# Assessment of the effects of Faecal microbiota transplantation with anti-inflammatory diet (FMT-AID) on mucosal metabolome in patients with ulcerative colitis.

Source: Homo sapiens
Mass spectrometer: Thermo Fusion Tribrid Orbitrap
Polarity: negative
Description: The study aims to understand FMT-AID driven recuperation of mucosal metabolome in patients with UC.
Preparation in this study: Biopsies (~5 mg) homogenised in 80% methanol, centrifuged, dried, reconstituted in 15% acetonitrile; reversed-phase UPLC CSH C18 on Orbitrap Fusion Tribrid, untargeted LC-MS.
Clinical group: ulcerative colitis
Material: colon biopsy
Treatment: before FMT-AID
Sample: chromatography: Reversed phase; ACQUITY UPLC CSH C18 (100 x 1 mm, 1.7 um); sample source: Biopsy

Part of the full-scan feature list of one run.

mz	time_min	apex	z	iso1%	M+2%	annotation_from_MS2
329.234	9.38	1.6e5	1	19	-
269.140	9.38	1.5e5	1	14	-
309.171	9.41	2.2e5	-	-	-	C17H25O5-
130.944	9.44	1.6e6	-	-	-
353.233	9.44	9.1e5	1	23	-
229.145	9.44	1.4e5	-	-	-	C12H21O4-
513.245	9.44	1.3e5	-	-	-	C24H37N2O10-
367.213	9.47	5.9e5	1	20	-	C20H31O6-
420.233	9.47	1.2e5	-	-	-
420.251	9.50	2.6e7	1	25	3	C22H34N3O5-
374.245	9.50	3.5e6	1	22	2	C21H32N3O3-
410.222	9.50	6.8e5	1	21	31
437.240	9.53	4.5e5	1	20	-
207.139	9.53	2.4e5	-	-	-	C13H19O2-
492.181	9.53	1.3e5	1	29	-
506.196	9.56	6.4e5	1	28	4
459.202	9.56	3.1e5	-	-	-
293.176	9.58	4.0e6	1	18	1
309.171	9.58	1.5e6	1	18	-	C17H25O5-
130.944	9.58	1.5e6	-	-	-
239.129	9.58	4.7e5	-	-	-	C13H19O4-
361.163	9.58	2.2e5	1	19	-
236.106	9.58	1.4e5	-	-	-
91.004	9.64	4.2e6	-	-	-
333.207	9.64	2.1e6	1	21	-
320.223	9.64	2.0e5	-	-	-	C19H30NO3-
315.197	9.64	1.9e5	1	20	-
401.194	9.64	1.5e5	-	-	-
243.160	9.67	6.7e5	1	16	-
215.129	9.67	3.2e5	1	11	-
395.244	9.70	3.0e6	1	24	-	C22H35O6-
187.134	9.70	9.4e5	1	11	-	C10H19O3-
379.249	9.70	6.2e5	1	23	-
431.221	9.70	5.4e5	-	-	-
345.228	9.70	3.7e5	-	-	-
441.249	9.70	2.6e5	-	-	-	C23H37O8-
335.223	9.70	2.4e5	1	19	-
393.228	9.70	1.9e5	-	-	-
459.203	9.73	5.8e5	1	26	4
449.174	9.73	2.2e5	1	24	-
231.160	9.73	1.8e5	1	11	-
270.208	9.73	1.7e5	-	-	-
263.165	9.73	1.7e5	-	-	-
227.165	9.73	1.3e5	-	-	-
194.082	9.76	2.6e5	-	-	-
435.250	9.79	1.6e7	1	26	4	C23H35N2O6-
471.227	9.79	9.2e5	1	23	31
351.218	9.79	4.8e5	1	20	-	C20H31O5-
503.238	9.79	3.5e5	-	-	-	C24H36N2NaO8-
291.160	9.79	3.1e5	-	-	-	C17H23O4-
498.246	9.79	1.7e5	-	-	-
507.271	9.79	1.5e5	1	27	-
431.184	9.82	4.2e5	1	19	-
249.150	9.82	1.3e5	-	-	-
433.235	9.85	7.3e5	1	24	-
215.165	9.85	3.3e5	-	-	-	C12H23O3-
390.240	9.88	1.1e6	1	22	-	C21H32N3O4-
327.233	9.88	8.4e5	1	22	2
387.287	9.88	5.2e5	1	20	-
568.362	9.88	4.2e5	1	30	5
464.302	9.88	3.8e5	1	29	5	C26H42NO6-
267.114	9.88	2.6e5	1	19	-	C16H15N2O2-
480.310	9.91	2.1e6	1	26	3
333.207	9.91	2.4e5	1	21	-	C20H29O4-
91.004	9.94	3.8e6	-	-	-
471.242	9.94	3.5e5	1	24	4	C24H39O7S-
303.233	9.97	3.0e6	1	20	2
266.104	9.97	1.8e6	1	14	-
91.003	10.00	4.0e6	-	-	-
361.112	10.00	1.3e5	-	-	-	C19H21O5S-
215.165	10.03	1.7e5	-	-	-	C12H23O3-
100.933	10.06	1.5e6	-	-	-
115.921	10.06	1.5e6	-	-	-
313.239	10.06	2.0e5	1	21	-
277.181	10.06	1.5e5	-	-	-	C17H25O3-
324.200	10.06	1.5e5	-	-	-
279.197	10.09	1.7e6	1	18	-	C17H27O3-
233.155	10.09	1.0e6	1	17	-
347.184	10.09	2.0e5	-	-	-	C18H28NaO5-
243.197	10.12	1.4e5	1	14	-
277.145	10.15	1.3e5	-	-	-
453.286	10.18	1.7e6	1	27	-
407.280	10.18	8.4e5	1	27	-
448.307	10.18	4.7e5	1	25	-	C26H42NO5-
343.249	10.18	3.1e5	1	21	-	C19H35O5-
475.268	10.18	2.7e5	-	-	-
112.986	10.21	1.2e6	-	-	-	C2F3O2-
315.197	10.21	2.1e5	-	-	-
402.359	10.21	1.7e5	1	23	-
221.155	10.21	1.6e5	-	-	-
281.212	10.24	3.5e5	-	-	-	C17H29O3-
315.254	10.27	2.1e5	1	18	-	C18H35O4-
130.944	10.33	2.0e6	-	-	-
115.921	10.33	1.7e6	-	-	-
100.933	10.33	1.6e6	-	-	-
317.212	10.33	1.8e5	1	21	-
241.181	10.33	1.3e5	-	-	-
481.299	10.36	5.2e5	1	30	6	C27H45O5S-
537.326	10.36	4.3e5	1	31	4	C30H49O6S-
427.216	10.36	2.6e5	1	24	-	C22H35O6S-
